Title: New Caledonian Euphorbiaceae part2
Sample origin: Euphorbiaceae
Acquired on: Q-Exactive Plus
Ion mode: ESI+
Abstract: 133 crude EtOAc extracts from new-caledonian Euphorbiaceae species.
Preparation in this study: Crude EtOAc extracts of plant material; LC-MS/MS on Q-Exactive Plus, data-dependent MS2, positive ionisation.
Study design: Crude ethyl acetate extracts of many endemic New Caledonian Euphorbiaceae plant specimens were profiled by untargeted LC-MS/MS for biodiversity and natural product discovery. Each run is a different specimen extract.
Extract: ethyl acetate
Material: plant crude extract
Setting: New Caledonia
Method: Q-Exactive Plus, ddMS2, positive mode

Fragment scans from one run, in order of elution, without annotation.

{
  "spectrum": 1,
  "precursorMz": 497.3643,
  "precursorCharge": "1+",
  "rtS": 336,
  "peaks": [[69.071,146],[81.071,495],[93.071,317],[95.086,999],[105.070,307],[107.086,657],[109.102,761],[119.086,580],[121.102,454],[123.118,258],[131.086,134],[133.102,826],[135.117,491],[144.102,132],[145.102,312],[147.117,659],[149.133,208],[159.117,282],[161.133,352],[163.149,140],[173.133,253],[175.148,404],[177.164,194],[187.149,256],[189.164,665],[191.180,161],[201.164,612],[203.180,804],[213.164,224],[215.180,470],[236.150,733],[237.154,150],[355.264,133],[391.337,142],[451.355,133],[497.367,442]]
}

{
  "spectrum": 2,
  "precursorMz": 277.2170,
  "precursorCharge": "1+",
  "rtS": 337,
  "peaks": [[55.055,85],[57.071,47],[67.055,353],[69.071,87],[79.055,290],[81.071,381],[83.086,114],[91.055,103],[93.071,606],[95.050,46],[95.086,249],[97.065,43],[97.102,48],[105.070,97],[107.086,399],[109.065,38],[109.102,124],[111.081,41],[119.086,99],[121.102,999],[122.105,52],[131.086,72],[133.102,127],[135.117,578],[137.096,42],[145.101,47],[147.117,120],[149.133,140],[151.112,36],[159.117,63],[161.133,61],[163.112,37],[219.065,38],[241.196,45],[259.206,62],[277.217,240]]
}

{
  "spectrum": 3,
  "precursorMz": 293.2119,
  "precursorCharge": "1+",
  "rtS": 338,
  "peaks": [[55.055,167],[57.071,82],[67.055,321],[69.071,155],[71.086,999],[79.055,233],[81.071,342],[83.086,110],[91.055,287],[93.071,357],[95.050,128],[95.086,367],[97.065,80],[99.081,414],[105.070,165],[107.086,199],[109.102,175],[117.070,171],[119.086,179],[121.102,128],[131.086,120],[133.102,250],[135.081,85],[137.097,78],[141.091,102],[145.102,110],[147.117,103],[149.096,115],[149.133,93],[151.112,530],[159.117,170],[161.097,464],[173.133,79],[177.128,791],[275.201,80],[293.212,131]]
}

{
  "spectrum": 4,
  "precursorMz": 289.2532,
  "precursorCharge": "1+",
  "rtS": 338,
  "peaks": [[55.055,163],[69.071,449],[81.071,575],[83.086,284],[93.070,246],[95.086,925],[97.102,173],[105.070,170],[107.086,629],[109.102,774],[111.081,999],[119.086,376],[121.102,548],[123.081,204],[123.117,488],[133.101,268],[135.117,301],[137.096,144],[137.133,160],[145.101,148],[147.117,428],[149.133,197],[159.117,217],[161.133,668],[163.148,218],[165.128,150],[173.132,173],[175.148,328],[179.143,420],[187.149,190],[189.164,175],[201.164,207],[215.180,201],[229.196,176],[271.242,428],[289.253,946]]
}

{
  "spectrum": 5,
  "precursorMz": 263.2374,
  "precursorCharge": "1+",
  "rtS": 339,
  "peaks": [[55.055,135],[57.071,190],[67.055,599],[69.071,222],[71.086,146],[79.055,139],[81.071,965],[83.086,207],[91.055,121],[93.070,265],[95.086,999],[97.065,108],[97.102,105],[105.070,120],[107.086,195],[109.102,604],[119.086,165],[121.102,252],[123.117,239],[133.101,249],[135.117,147],[137.060,192],[137.132,91],[147.117,247],[149.133,104],[151.148,98],[161.133,140],[163.076,238],[163.148,92],[175.076,271],[175.148,120],[179.070,115],[217.122,166],[235.133,211],[245.226,213],[263.237,234]]
}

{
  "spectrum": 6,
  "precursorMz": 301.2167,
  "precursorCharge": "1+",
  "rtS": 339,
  "peaks": [[69.070,256],[81.070,229],[93.070,242],[95.086,285],[105.070,277],[107.086,398],[109.101,371],[119.086,388],[121.101,649],[123.117,309],[131.086,347],[133.101,337],[135.117,488],[137.096,303],[143.086,198],[145.101,437],[147.080,220],[149.096,360],[151.112,999],[157.101,226],[159.117,277],[161.096,228],[161.132,202],[163.112,797],[171.117,241],[173.133,268],[175.112,220],[185.132,294],[199.148,325],[201.164,185],[203.143,336],[217.158,314],[227.143,184],[243.174,185],[283.206,288],[301.216,673]]
}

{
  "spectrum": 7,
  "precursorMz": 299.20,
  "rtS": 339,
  "peaks": [[55.055,22],[69.070,43],[81.070,133],[83.086,25],[95.049,25],[99.081,88],[119.086,23],[121.101,45],[139.112,33],[147.080,999],[148.084,42],[149.096,28],[159.080,47],[161.096,101],[173.096,62],[185.096,38],[187.111,134],[199.111,255],[200.115,35],[201.127,612],[202.131,41],[211.111,37],[215.143,65],[225.127,64],[241.158,80],[281.190,68],[299.200,269]]
}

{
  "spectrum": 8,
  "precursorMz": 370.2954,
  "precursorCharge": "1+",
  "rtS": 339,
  "peaks": [[56.050,36],[60.045,90],[67.055,35],[68.050,51],[69.070,34],[72.045,26],[74.061,942],[81.070,46],[83.086,26],[86.060,48],[93.070,28],[94.065,31],[95.086,53],[98.060,30],[102.055,39],[107.086,21],[109.101,26],[116.071,999],[121.101,27],[151.075,114],[262.253,28],[280.263,28],[292.263,73]]
}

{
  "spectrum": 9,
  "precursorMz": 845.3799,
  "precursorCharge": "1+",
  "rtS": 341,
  "peaks": [[341.158,50],[345.117,96],[441.210,182],[442.214,21],[445.169,218],[541.263,171],[542.268,26],[545.222,913],[546.225,113],[641.314,42],[645.274,999],[646.278,159],[745.327,311],[746.335,59],[845.377,28]]
}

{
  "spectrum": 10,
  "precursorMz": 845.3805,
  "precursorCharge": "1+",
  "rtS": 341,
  "peaks": [[63.965,60],[227.053,30],[245.064,22],[341.159,79],[345.117,119],[346.122,24],[441.211,186],[442.214,70],[445.169,269],[446.172,71],[541.264,189],[542.267,94],[545.222,999],[546.226,401],[547.230,46],[641.315,39],[642.317,25],[645.275,971],[646.278,534],[647.282,73],[745.327,245],[746.332,184],[747.335,31]]
}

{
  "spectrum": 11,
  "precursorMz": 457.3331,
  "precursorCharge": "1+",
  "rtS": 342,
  "peaks": [[69.071,248],[81.071,542],[83.086,216],[85.065,187],[93.071,272],[95.086,999],[105.070,154],[107.086,636],[109.102,966],[119.086,426],[121.102,739],[123.117,301],[127.112,281],[133.102,562],[135.117,445],[137.133,451],[145.102,250],[147.117,423],[149.133,340],[157.102,154],[159.118,282],[161.133,383],[163.149,213],[173.133,353],[175.149,283],[177.164,593],[185.133,289],[187.149,378],[189.128,164],[189.164,320],[191.180,225],[201.164,198],[203.144,155],[203.180,338],[204.184,155],[205.160,244]]
}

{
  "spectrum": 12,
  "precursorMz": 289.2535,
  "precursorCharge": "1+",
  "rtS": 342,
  "peaks": [[55.055,103],[69.071,308],[81.071,409],[83.086,179],[93.071,127],[95.086,646],[97.102,111],[105.071,100],[107.086,369],[109.102,497],[111.081,999],[111.117,112],[119.086,216],[121.102,319],[123.081,184],[123.118,265],[133.102,219],[135.117,157],[137.097,89],[137.133,88],[147.117,241],[149.133,103],[159.118,134],[161.133,412],[163.149,148],[165.128,121],[173.133,126],[175.149,219],[179.144,288],[187.149,103],[189.165,93],[201.165,124],[215.180,132],[217.196,100],[271.243,325],[289.254,624]]
}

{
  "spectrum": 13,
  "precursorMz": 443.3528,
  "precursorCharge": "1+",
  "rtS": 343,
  "peaks": [[69.071,50],[81.071,102],[93.070,64],[95.086,206],[105.070,50],[107.086,129],[109.102,148],[119.086,83],[121.102,120],[123.117,88],[133.101,92],[135.117,215],[137.132,64],[147.117,94],[149.133,133],[159.117,54],[161.096,58],[161.133,53],[163.149,56],[173.133,50],[175.112,48],[175.148,144],[177.164,236],[189.164,190],[201.164,48],[217.159,185],[227.179,76],[231.175,309],[235.170,210],[245.190,67],[271.206,111],[311.237,64],[389.321,58],[407.332,222],[425.342,384],[443.353,999]]
}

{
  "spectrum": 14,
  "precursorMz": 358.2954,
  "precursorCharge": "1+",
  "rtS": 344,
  "peaks": [[55.055,30],[57.071,102],[60.045,999],[67.055,153],[69.070,192],[71.050,31],[71.086,61],[72.045,30],[74.060,39],[79.055,106],[81.070,276],[83.086,164],[91.055,59],[93.070,153],[95.086,264],[96.082,32],[97.102,57],[102.055,138],[105.070,101],[107.086,170],[109.101,181],[119.086,158],[121.102,214],[133.101,159],[135.117,106],[137.096,30],[143.085,60],[147.117,103],[175.149,32],[262.253,501],[268.262,29],[269.247,179],[280.263,282],[298.275,36],[322.272,32],[340.283,30]]
}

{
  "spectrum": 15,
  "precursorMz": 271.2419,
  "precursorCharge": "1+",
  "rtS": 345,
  "peaks": [[57.070,78],[64.005,90],[64.009,126],[67.055,123],[69.070,278],[81.070,268],[83.086,173],[93.070,140],[95.086,571],[105.070,178],[107.086,295],[109.101,448],[119.086,357],[121.101,308],[123.117,220],[131.085,109],[133.101,310],[135.117,185],[145.101,347],[147.117,360],[149.132,176],[159.117,370],[161.132,449],[163.148,194],[173.132,342],[175.006,177],[175.148,390],[177.163,113],[187.148,371],[189.163,164],[191.001,171],[201.164,503],[203.179,100],[215.180,482],[229.195,158],[271.242,999]]
}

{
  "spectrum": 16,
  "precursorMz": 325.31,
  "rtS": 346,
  "peaks": [[55.055,285],[57.034,285],[57.071,701],[67.055,519],[69.071,732],[71.050,37],[71.086,375],[79.055,102],[81.070,999],[83.086,475],[85.065,102],[85.102,261],[93.070,188],[95.086,999],[97.065,105],[97.101,385],[99.081,39],[107.086,165],[109.102,468],[111.117,106],[113.096,38],[113.964,42],[115.964,143],[116.972,115],[121.101,290],[123.117,266],[135.117,157],[137.132,51],[139.988,96],[141.127,175],[149.132,110],[155.143,111],[163.148,46],[169.159,50],[175.149,45],[205.195,49]]
}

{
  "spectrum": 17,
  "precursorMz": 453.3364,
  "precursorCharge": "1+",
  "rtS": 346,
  "peaks": [[67.055,207],[69.070,208],[81.070,561],[83.086,235],[93.070,329],[95.086,835],[105.070,378],[107.086,844],[109.101,700],[119.086,999],[121.101,893],[123.117,423],[131.086,214],[133.101,676],[135.116,396],[137.097,208],[145.101,519],[147.117,479],[149.132,405],[159.117,691],[161.133,535],[163.148,255],[173.132,336],[175.148,545],[177.164,299],[187.148,738],[189.164,780],[191.179,241],[199.148,391],[201.164,689],[203.180,250],[213.163,353],[215.179,419],[217.159,236],[407.331,276],[453.340,510]]
}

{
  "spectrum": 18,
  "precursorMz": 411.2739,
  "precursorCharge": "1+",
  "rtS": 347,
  "peaks": [[55.055,227],[63.980,101],[67.055,650],[69.071,391],[79.055,358],[81.070,779],[83.086,400],[91.055,210],[93.070,615],[95.086,731],[97.065,117],[97.102,220],[105.070,209],[107.086,509],[109.101,357],[111.081,98],[119.086,320],[121.101,999],[123.117,121],[131.086,100],[133.101,336],[135.117,690],[137.096,112],[145.101,130],[147.117,301],[149.132,298],[151.112,87],[159.117,159],[161.133,180],[163.112,92],[165.127,134],[175.148,116],[203.180,92],[204.183,94],[259.206,89],[277.216,92]]
}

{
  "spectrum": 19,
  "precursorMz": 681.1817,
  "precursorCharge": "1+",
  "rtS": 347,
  "peaks": [[69.034,40],[95.049,39],[109.029,50],[123.044,115],[135.044,139],[137.023,48],[141.054,82],[151.039,91],[155.033,54],[155.070,68],[165.018,174],[169.049,475],[179.034,999],[180.037,40],[183.065,247],[193.049,205],[197.044,595],[365.102,48],[377.066,154],[383.113,46],[391.082,71],[455.112,78],[469.093,142],[483.106,246],[484.108,38],[487.099,37],[501.118,187],[502.125,209],[511.103,149],[529.114,60],[543.129,85],[547.122,75],[561.139,216],[571.125,117],[579.148,47],[589.134,246]]
}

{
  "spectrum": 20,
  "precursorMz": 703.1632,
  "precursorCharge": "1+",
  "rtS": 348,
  "peaks": [[135.044,54],[169.049,29],[179.034,304],[183.066,26],[193.050,35],[405.093,58],[432.081,94],[433.090,146],[447.105,20],[459.069,103],[469.113,21],[483.102,25],[491.092,96],[501.117,21],[502.125,103],[547.122,86],[561.138,72],[565.110,22],[567.125,64],[583.122,261],[584.124,54],[593.107,30],[611.110,77],[625.132,481],[626.131,80],[643.142,999],[644.143,178],[685.146,27],[703.164,141]]
}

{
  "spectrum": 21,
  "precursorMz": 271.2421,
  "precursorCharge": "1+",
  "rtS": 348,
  "peaks": [[55.055,99],[57.071,53],[64.005,211],[67.055,162],[69.071,206],[81.071,235],[83.086,94],[93.071,119],[95.086,455],[97.102,107],[105.070,150],[107.086,298],[109.102,632],[119.086,324],[121.102,315],[123.117,260],[131.086,53],[133.102,240],[135.117,243],[137.133,82],[145.102,241],[147.117,256],[149.133,294],[159.117,330],[161.133,452],[163.149,290],[173.133,342],[175.148,434],[177.164,98],[187.148,326],[189.164,121],[201.164,444],[215.180,506],[229.196,135],[243.211,69],[271.243,999]]
}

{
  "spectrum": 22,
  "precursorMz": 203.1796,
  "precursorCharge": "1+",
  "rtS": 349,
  "peaks": [[55.055,62],[57.070,33],[64.021,133],[64.023,20],[67.055,63],[69.071,123],[79.055,46],[81.070,149],[83.086,65],[84.960,128],[91.055,70],[93.070,90],[95.086,349],[105.070,369],[107.086,226],[109.102,284],[119.086,380],[121.101,143],[123.117,62],[133.101,999],[134.105,35],[135.117,54],[145.101,33],[147.117,644],[148.121,40],[159.117,37],[160.123,39],[161.132,261],[162.974,35],[175.148,128],[203.180,814]]
}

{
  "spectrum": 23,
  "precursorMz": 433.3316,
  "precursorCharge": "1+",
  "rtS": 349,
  "peaks": [[69.070,108],[81.070,205],[83.086,92],[93.070,97],[95.086,441],[99.044,86],[101.060,125],[107.086,299],[109.102,327],[119.086,266],[121.102,308],[123.117,104],[125.096,321],[133.101,316],[135.117,238],[137.132,122],[145.102,86],[147.117,370],[149.133,234],[159.117,160],[161.133,139],[163.148,116],[167.107,129],[173.132,86],[175.148,114],[177.128,99],[177.164,89],[189.127,75],[189.164,265],[191.179,999],[192.183,45],[201.164,221],[203.179,128],[207.138,84],[217.195,81],[397.311,133]]
}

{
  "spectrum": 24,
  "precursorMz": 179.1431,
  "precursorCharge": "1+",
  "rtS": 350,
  "peaks": [[55.019,60],[55.055,250],[57.034,33],[67.055,914],[69.071,209],[79.055,629],[81.034,180],[81.070,999],[82.074,40],[83.050,388],[83.086,219],[85.065,55],[91.055,504],[93.070,484],[95.050,92],[95.086,929],[96.089,40],[97.065,459],[97.101,56],[99.081,33],[105.070,314],[107.086,192],[109.065,79],[109.101,187],[111.081,123],[113.096,126],[119.086,471],[121.101,102],[123.081,81],[133.101,291],[135.117,124],[155.975,42],[161.133,314],[179.143,808]]
}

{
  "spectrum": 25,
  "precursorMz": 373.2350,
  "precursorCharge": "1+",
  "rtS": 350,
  "peaks": [[49.999,13],[62.041,11],[81.070,18],[115.859,13],[235.284,14],[255.236,11],[269.266,14],[333.173,92],[351.184,130],[373.235,999]]
}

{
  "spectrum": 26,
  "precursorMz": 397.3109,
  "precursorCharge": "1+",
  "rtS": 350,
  "peaks": [[67.055,115],[69.071,197],[81.070,399],[83.086,156],[93.070,213],[95.086,714],[99.044,222],[105.070,175],[107.086,423],[109.102,523],[119.086,336],[121.102,590],[123.117,280],[125.096,999],[133.101,654],[135.117,438],[137.133,174],[145.101,207],[147.117,527],[149.133,286],[159.117,271],[161.133,380],[163.148,169],[167.107,149],[173.133,195],[175.148,283],[187.148,124],[189.164,277],[191.107,134],[191.180,290],[201.164,222],[203.180,260],[215.179,249],[217.196,140],[231.211,113],[397.310,295]]
}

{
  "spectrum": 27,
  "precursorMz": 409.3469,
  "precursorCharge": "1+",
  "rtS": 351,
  "peaks": [[64.012,198],[67.055,74],[69.071,106],[81.071,314],[83.086,63],[91.055,67],[93.070,181],[95.086,755],[97.102,77],[105.070,172],[107.086,503],[109.102,395],[119.086,220],[121.102,572],[123.117,168],[133.101,318],[135.080,67],[135.117,301],[145.102,134],[147.117,256],[149.133,624],[159.117,104],[161.132,234],[163.112,187],[163.148,377],[173.133,86],[175.148,356],[177.129,87],[177.164,743],[187.148,292],[189.164,291],[191.180,152],[201.164,125],[203.180,999],[204.183,70],[205.159,568]]
}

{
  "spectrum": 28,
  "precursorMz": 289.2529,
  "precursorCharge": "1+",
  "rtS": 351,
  "peaks": [[55.055,181],[63.931,249],[69.071,535],[81.070,658],[83.086,268],[93.070,250],[95.086,754],[97.102,142],[105.070,228],[107.086,774],[109.102,633],[111.081,520],[119.086,412],[121.101,527],[123.081,190],[123.117,329],[125.096,206],[133.101,295],[135.117,307],[137.133,132],[145.101,165],[147.117,528],[149.132,203],[159.117,208],[161.133,999],[163.148,175],[165.127,168],[173.133,169],[175.148,346],[179.143,641],[187.148,166],[189.164,211],[201.164,192],[215.180,253],[271.242,256],[289.253,410]]
}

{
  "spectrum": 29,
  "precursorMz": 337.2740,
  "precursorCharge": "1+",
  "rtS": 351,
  "peaks": [[55.055,385],[57.034,957],[57.071,239],[67.055,463],[69.071,965],[81.070,799],[83.086,717],[85.066,142],[93.070,255],[95.086,999],[97.065,116],[97.102,607],[105.070,108],[107.086,250],[109.102,655],[111.081,95],[111.118,148],[117.055,126],[119.086,150],[121.101,292],[123.081,89],[123.117,324],[125.096,91],[131.049,250],[133.102,129],[135.044,123],[135.117,167],[137.133,121],[141.091,91],[147.117,187],[149.132,92],[161.060,175],[161.132,132],[261.091,100],[294.242,196],[319.263,115]]
}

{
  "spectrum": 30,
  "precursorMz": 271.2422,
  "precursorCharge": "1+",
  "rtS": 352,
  "peaks": [[55.055,61],[57.071,57],[67.055,71],[69.070,170],[81.070,202],[83.086,105],[93.070,101],[95.086,408],[97.101,64],[105.070,118],[107.086,255],[109.101,328],[119.086,313],[121.101,247],[123.117,192],[131.085,85],[133.101,204],[135.117,166],[137.132,46],[145.101,199],[147.117,216],[149.132,150],[159.117,290],[161.132,328],[163.148,184],[173.132,245],[175.148,305],[176.152,41],[177.163,82],[187.148,223],[189.164,111],[201.164,364],[215.179,351],[228.187,38],[229.195,163],[271.242,999]]
}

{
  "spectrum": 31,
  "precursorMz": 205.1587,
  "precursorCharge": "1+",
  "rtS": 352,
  "peaks": [[57.070,65],[69.071,201],[79.055,72],[81.070,184],[83.050,64],[83.086,111],[93.070,203],[95.086,386],[105.070,137],[107.086,716],[109.101,196],[113.964,151],[119.086,411],[121.101,685],[131.086,165],[133.101,308],[134.105,79],[135.080,56],[135.117,244],[139.059,66],[145.101,672],[147.117,163],[149.096,143],[149.132,179],[159.117,206],[161.133,230],[163.112,999],[163.148,209],[172.101,63],[175.148,725],[176.151,75],[177.164,276],[181.106,111],[187.148,575],[188.151,57],[205.159,609]]
}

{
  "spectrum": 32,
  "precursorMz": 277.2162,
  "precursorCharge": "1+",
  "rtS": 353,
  "peaks": [[55.055,151],[57.070,61],[67.055,241],[69.070,202],[71.086,106],[79.055,449],[81.070,378],[83.086,124],[91.055,139],[93.070,999],[94.073,35],[95.086,283],[97.101,65],[99.081,50],[105.070,179],[107.086,561],[109.101,109],[117.070,41],[119.086,176],[121.101,339],[129.070,38],[131.086,40],[133.101,139],[135.117,339],[143.086,37],[145.101,46],[147.117,209],[149.132,210],[161.132,126],[163.112,42],[163.148,120],[171.117,54],[175.148,51],[189.127,36],[235.169,84],[277.215,163]]
}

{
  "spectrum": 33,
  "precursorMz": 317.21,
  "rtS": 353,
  "peaks": [[56.966,100],[63.926,999],[97.992,94],[174.977,71],[216.154,116],[317.209,342]]
}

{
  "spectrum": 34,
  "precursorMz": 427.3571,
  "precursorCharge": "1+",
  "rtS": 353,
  "peaks": [[55.055,95],[67.055,92],[69.070,183],[81.070,467],[83.086,150],[93.070,215],[95.086,999],[97.102,103],[105.070,196],[107.086,675],[109.101,767],[119.086,451],[121.101,574],[123.117,262],[131.085,79],[133.101,394],[135.117,401],[145.101,205],[147.117,385],[149.133,415],[159.117,202],[161.132,460],[163.111,79],[163.148,307],[173.132,123],[175.148,491],[177.164,390],[187.148,290],[189.164,404],[191.178,121],[201.164,207],[203.180,386],[205.158,302],[207.174,77],[213.164,115],[215.179,152]]
}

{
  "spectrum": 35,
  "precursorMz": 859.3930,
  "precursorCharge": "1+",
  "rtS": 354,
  "peaks": [[245.063,24],[341.157,35],[345.115,93],[355.173,27],[359.131,64],[441.210,84],[445.167,183],[455.225,185],[459.183,166],[460.185,26],[545.220,647],[546.223,73],[555.277,231],[556.279,35],[559.236,779],[560.239,81],[645.273,441],[646.274,69],[655.331,69],[659.288,999],[660.292,174],[759.340,397],[760.343,72],[859.396,45]]
}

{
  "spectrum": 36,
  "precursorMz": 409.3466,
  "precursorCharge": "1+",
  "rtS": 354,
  "peaks": [[64.003,87],[67.055,104],[69.070,114],[79.055,153],[81.070,279],[83.086,90],[93.070,139],[95.086,724],[105.070,135],[107.086,999],[109.102,454],[119.086,218],[121.101,456],[123.117,139],[133.101,236],[135.117,232],[145.101,109],[147.117,223],[149.132,329],[159.117,93],[161.132,166],[163.112,196],[163.148,185],[173.133,114],[175.148,357],[177.164,785],[187.148,309],[189.164,231],[191.180,91],[201.164,106],[203.179,345],[205.159,778],[215.179,60],[285.258,72],[295.241,89],[394.100,60]]
}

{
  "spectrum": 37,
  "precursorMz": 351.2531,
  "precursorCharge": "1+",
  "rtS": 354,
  "peaks": [[55.055,262],[57.034,999],[67.055,478],[69.071,191],[79.055,183],[81.070,530],[83.086,675],[85.065,207],[93.070,493],[95.049,97],[95.086,454],[97.101,100],[99.045,96],[105.070,110],[107.086,467],[109.102,280],[117.055,259],[119.086,142],[121.101,220],[123.081,141],[125.096,357],[133.101,104],[135.081,140],[135.117,477],[145.101,158],[147.117,149],[149.132,103],[151.112,113],[153.091,245],[153.127,257],[163.112,264],[165.127,106],[181.122,387],[189.005,97],[199.132,183],[245.138,132]]
}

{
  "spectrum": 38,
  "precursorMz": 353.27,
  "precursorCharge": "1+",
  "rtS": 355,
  "peaks": [[55.055,109],[57.034,440],[57.071,116],[67.055,273],[69.071,146],[71.086,999],[79.055,110],[81.070,478],[83.086,183],[85.065,94],[93.070,155],[95.086,450],[97.065,44],[97.102,77],[99.081,657],[105.070,46],[107.086,171],[109.101,223],[117.055,57],[119.086,73],[121.101,139],[123.080,50],[123.117,101],[125.096,52],[127.112,46],[131.049,134],[131.086,46],[135.117,141],[137.133,51],[145.101,62],[147.117,89],[151.075,76],[161.060,77],[163.148,44],[169.159,59],[183.138,69]]
}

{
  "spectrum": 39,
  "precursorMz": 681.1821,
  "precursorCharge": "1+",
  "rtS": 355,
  "peaks": [[69.034,53],[95.050,46],[109.028,55],[123.044,109],[135.044,184],[137.023,54],[141.055,91],[151.039,100],[155.034,82],[155.070,51],[165.018,218],[169.050,549],[179.034,999],[183.065,242],[193.050,197],[197.045,654],[365.102,48],[377.066,209],[383.113,49],[391.080,47],[405.060,45],[455.113,93],[469.095,164],[483.108,270],[484.112,50],[501.118,257],[502.125,285],[511.103,127],[529.115,67],[543.129,82],[547.123,92],[561.139,240],[571.123,119],[579.149,63],[589.134,280],[590.140,43]]
}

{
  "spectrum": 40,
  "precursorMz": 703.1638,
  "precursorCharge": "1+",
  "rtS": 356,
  "peaks": [[127.039,31],[179.034,227],[183.065,37],[405.095,69],[432.081,42],[433.088,82],[459.066,65],[469.114,27],[491.096,53],[502.126,75],[547.127,24],[561.140,91],[567.121,29],[583.122,177],[611.116,69],[625.132,310],[626.138,59],[643.142,999],[644.144,133],[685.150,39],[703.162,182]]
}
